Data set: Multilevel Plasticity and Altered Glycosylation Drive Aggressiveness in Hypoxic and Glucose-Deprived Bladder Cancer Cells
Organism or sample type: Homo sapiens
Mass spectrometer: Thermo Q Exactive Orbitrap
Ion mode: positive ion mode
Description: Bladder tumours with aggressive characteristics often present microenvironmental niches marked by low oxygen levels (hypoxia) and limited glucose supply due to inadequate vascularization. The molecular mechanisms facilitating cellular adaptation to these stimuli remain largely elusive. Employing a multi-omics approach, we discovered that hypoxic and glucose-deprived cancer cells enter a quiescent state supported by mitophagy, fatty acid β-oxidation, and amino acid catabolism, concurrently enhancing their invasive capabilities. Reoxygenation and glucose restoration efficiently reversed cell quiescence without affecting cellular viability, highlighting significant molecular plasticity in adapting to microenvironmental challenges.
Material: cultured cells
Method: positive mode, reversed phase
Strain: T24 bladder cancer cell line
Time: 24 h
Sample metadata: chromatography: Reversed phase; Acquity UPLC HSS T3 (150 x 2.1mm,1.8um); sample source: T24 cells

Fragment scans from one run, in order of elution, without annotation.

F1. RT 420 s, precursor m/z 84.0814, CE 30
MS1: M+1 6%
strong (>30%): 52.566 52.641 53.003 70.829 72.029 72.604

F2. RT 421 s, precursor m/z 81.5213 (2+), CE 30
strong (>30%): 56.966 65.994 79.055
medium (5-30%): 63.007 71.030
weak (<5%): 85.790 99.003 104.838

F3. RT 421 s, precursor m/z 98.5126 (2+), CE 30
strong (>30%): 56.966 81.071 87.005 113.964
medium (5-30%): 72.938 77.999 79.055 86.506 112.967 131.974

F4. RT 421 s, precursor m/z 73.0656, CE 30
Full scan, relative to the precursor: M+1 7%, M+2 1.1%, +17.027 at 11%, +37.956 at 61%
strong (>30%): 73.066
medium (5-30%): 55.055
weak (<5%): 53.003 53.071

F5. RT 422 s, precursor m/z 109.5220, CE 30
strong (>30%): 87.005
medium (5-30%): 72.938 74.998 77.999
weak (<5%): 65.993 71.941 86.007 96.010

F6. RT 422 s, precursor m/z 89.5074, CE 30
strong (>30%): 72.045
weak (<5%): 72.082 73.049

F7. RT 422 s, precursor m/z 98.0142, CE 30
strong (>30%): 56.966 87.005
medium (5-30%): 71.941 72.938 74.998 78.000
weak (<5%): 56.943 65.993 81.071 96.010

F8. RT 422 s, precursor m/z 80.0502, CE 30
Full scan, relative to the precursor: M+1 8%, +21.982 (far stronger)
strong (>30%): 80.050
medium (5-30%): 63.999
weak (<5%): 53.003 53.039 61.011 62.015 62.019 64.998 65.002 65.994

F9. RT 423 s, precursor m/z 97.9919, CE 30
strong (>30%): 56.966 87.005
medium (5-30%): 71.941 72.938 74.998 77.999
weak (<5%): 56.943 84.004 86.007 96.010

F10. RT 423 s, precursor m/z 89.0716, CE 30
strong (>30%): 72.045
medium (5-30%): 89.072

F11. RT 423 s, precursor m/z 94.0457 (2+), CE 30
strong (>30%): 71.030
medium (5-30%): 59.522 62.025 71.530 80.035 82.015
weak (<5%): 72.029 82.538 100.025

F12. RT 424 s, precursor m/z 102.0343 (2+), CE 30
strong (>30%): 56.966 79.019
medium (5-30%): 58.066 58.506 67.511 70.013 74.097 88.024
weak (<5%): 74.061 90.526

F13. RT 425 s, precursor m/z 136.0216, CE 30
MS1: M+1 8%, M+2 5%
strong (>30%): 136.022
weak (<5%): 109.011

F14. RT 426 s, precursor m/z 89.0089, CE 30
strong (>30%): 72.045

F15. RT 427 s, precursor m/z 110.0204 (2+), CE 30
strong (>30%): 87.005 113.964
medium (5-30%): 74.998 77.501 77.999 86.506 87.506 112.967 131.974
weak (<5%): 72.938

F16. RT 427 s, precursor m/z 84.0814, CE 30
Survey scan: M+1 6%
strong (>30%): 51.812 71.953 72.029

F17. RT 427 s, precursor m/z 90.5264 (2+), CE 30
strong (>30%): 56.966
medium (5-30%): 58.505 67.511 72.082 73.048 79.019
weak (<5%): 70.014 76.516 165.094 165.106

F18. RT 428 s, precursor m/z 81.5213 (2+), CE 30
strong (>30%): 56.966 65.994 79.055
medium (5-30%): 63.007 64.015
weak (<5%): 64.987 89.730 89.985 107.170 159.182

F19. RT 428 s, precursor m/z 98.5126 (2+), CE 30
strong (>30%): 56.966 81.071 87.005 112.967 113.964
medium (5-30%): 72.938 74.999 79.055 86.506 131.975

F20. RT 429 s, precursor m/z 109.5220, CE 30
strong (>30%): 87.005
medium (5-30%): 74.998 77.999
weak (<5%): 65.993 71.941 72.938 86.007 96.010

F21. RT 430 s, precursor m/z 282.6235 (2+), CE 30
strong (>30%): 136.931 142.008 154.942 165.106 207.981 356.612 377.729 422.093 509.020 509.096

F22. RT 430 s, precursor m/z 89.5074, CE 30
strong (>30%): 72.045
weak (<5%): 72.081 73.048

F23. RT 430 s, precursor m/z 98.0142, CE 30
strong (>30%): 56.966 87.005
medium (5-30%): 71.941 72.938 74.998 78.000
weak (<5%): 56.943 65.993 81.071 96.010

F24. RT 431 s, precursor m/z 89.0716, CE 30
strong (>30%): 72.045
medium (5-30%): 89.072

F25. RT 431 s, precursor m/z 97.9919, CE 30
strong (>30%): 56.966 87.005
medium (5-30%): 71.941 72.938 74.998 77.999
weak (<5%): 56.943 65.993 86.007

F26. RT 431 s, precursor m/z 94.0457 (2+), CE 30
strong (>30%): 71.030
medium (5-30%): 59.522 62.025 71.530 80.035 82.015
weak (<5%): 50.517 72.029 82.538 100.025

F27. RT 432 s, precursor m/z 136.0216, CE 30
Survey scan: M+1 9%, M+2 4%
strong (>30%): 136.022
weak (<5%): 109.011

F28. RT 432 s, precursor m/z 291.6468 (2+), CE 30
strong (>30%): 86.097 104.108 112.991 125.000 129.525 138.530 184.074 240.101 343.194
medium (5-30%): 56.966

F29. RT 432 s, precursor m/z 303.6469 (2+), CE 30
strong (>30%): 86.097 104.107 112.991 125.000 129.525 138.530 157.538 184.074 240.100 367.195

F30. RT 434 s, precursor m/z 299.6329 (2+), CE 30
strong (>30%): 79.055 86.097 91.055 104.108 125.000 184.073 240.100
medium (5-30%): 256.002 290.628 294.110

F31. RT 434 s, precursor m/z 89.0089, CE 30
strong (>30%): 72.045

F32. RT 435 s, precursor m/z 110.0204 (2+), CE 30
strong (>30%): 87.005 113.964
medium (5-30%): 72.938 74.998 77.501 78.000 86.506 87.506 112.967 131.975

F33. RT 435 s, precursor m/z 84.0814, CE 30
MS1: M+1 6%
strong (>30%): 53.003 53.199 71.953 72.029

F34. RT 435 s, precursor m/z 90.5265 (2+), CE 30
strong (>30%): 56.966
medium (5-30%): 58.505 67.511 72.082 73.048 79.019
weak (<5%): 74.050 76.516 126.398 165.102

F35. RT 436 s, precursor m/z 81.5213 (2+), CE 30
strong (>30%): 56.966 63.007 65.994 79.055
medium (5-30%): 51.972 67.511 71.030 75.172 103.150 149.106

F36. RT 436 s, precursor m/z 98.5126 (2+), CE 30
strong (>30%): 56.966 81.071 87.005 112.967 113.964
medium (5-30%): 72.938 74.998 77.999 86.506 131.975

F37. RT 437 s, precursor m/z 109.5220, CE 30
strong (>30%): 87.005
medium (5-30%): 72.938 74.998 78.000 96.010
weak (<5%): 65.993 71.941 86.007

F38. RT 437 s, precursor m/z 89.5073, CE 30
strong (>30%): 72.045
weak (<5%): 72.082 73.049

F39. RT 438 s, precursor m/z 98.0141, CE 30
strong (>30%): 56.966 87.005
medium (5-30%): 71.941 72.938 74.998 77.999
weak (<5%): 56.943 57.046 81.071 96.010

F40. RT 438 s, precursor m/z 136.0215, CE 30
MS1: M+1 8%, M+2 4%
strong (>30%): 136.022
weak (<5%): 109.011

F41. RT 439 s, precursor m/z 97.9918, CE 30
strong (>30%): 56.966 87.005
medium (5-30%): 71.941 72.938 74.998 77.999
weak (<5%): 57.046 65.993 79.055 96.010

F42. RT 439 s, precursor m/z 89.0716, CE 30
strong (>30%): 72.045
medium (5-30%): 89.072

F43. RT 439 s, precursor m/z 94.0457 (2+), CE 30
strong (>30%): 71.030
medium (5-30%): 59.522 62.025 71.530 72.029 80.035 82.015 100.025
weak (<5%): 50.517 82.538

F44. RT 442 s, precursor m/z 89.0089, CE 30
strong (>30%): 72.045

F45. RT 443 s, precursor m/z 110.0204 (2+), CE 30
strong (>30%): 87.005 113.964
medium (5-30%): 72.938 74.998 77.501 77.999 86.506 112.967 131.974
weak (<5%): 71.941

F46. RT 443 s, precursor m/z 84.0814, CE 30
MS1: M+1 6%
strong (>30%): 53.003 53.117 55.983 56.850 71.953

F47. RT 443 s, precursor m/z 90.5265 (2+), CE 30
strong (>30%): 56.966
medium (5-30%): 58.505 72.082 73.049 79.019
weak (<5%): 67.511 70.013 76.516 130.672 165.092

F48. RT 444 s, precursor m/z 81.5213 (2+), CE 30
strong (>30%): 56.966 63.007 65.994 79.055
medium (5-30%): 71.030 98.250 104.818 105.778 124.136 124.507

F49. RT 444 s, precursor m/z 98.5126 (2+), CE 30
strong (>30%): 56.966 81.071 87.005 113.964
medium (5-30%): 71.941 72.938 79.055 86.506 112.967 131.975

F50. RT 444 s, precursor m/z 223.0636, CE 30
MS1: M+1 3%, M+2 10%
strong (>30%): 96.972 149.024 209.012
medium (5-30%): 72.938 73.048 99.936 112.967 113.964 165.052 165.098

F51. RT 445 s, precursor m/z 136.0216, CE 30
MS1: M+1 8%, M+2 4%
strong (>30%): 136.022
weak (<5%): 109.011

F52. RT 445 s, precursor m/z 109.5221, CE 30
strong (>30%): 87.005
medium (5-30%): 71.941 72.938 74.998 78.000
weak (<5%): 65.993 86.007 96.010

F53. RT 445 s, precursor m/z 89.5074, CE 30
strong (>30%): 72.045
weak (<5%): 72.082 73.048

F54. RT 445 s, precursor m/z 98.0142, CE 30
strong (>30%): 56.966 87.005
medium (5-30%): 65.993 71.941 72.938 74.998 77.999
weak (<5%): 56.943 84.004 96.010

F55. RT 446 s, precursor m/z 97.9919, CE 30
strong (>30%): 56.966 87.005
medium (5-30%): 71.941 72.938 74.998 78.000
weak (<5%): 55.055 65.993 79.055 84.003

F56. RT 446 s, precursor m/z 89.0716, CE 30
strong (>30%): 72.045
medium (5-30%): 89.072

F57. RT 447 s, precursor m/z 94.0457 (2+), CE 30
strong (>30%): 71.030
medium (5-30%): 59.522 62.025 71.530 80.035 82.015
weak (<5%): 68.527 72.029 82.538 100.025

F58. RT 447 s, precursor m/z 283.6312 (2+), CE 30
strong (>30%): 66.392 84.961 89.061 109.030 136.931 165.091 168.415 334.865 414.630 540.353

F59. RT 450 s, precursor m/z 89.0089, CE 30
strong (>30%): 72.045

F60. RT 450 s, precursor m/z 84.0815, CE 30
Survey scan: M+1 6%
strong (>30%): 53.003 71.953 72.029 84.082
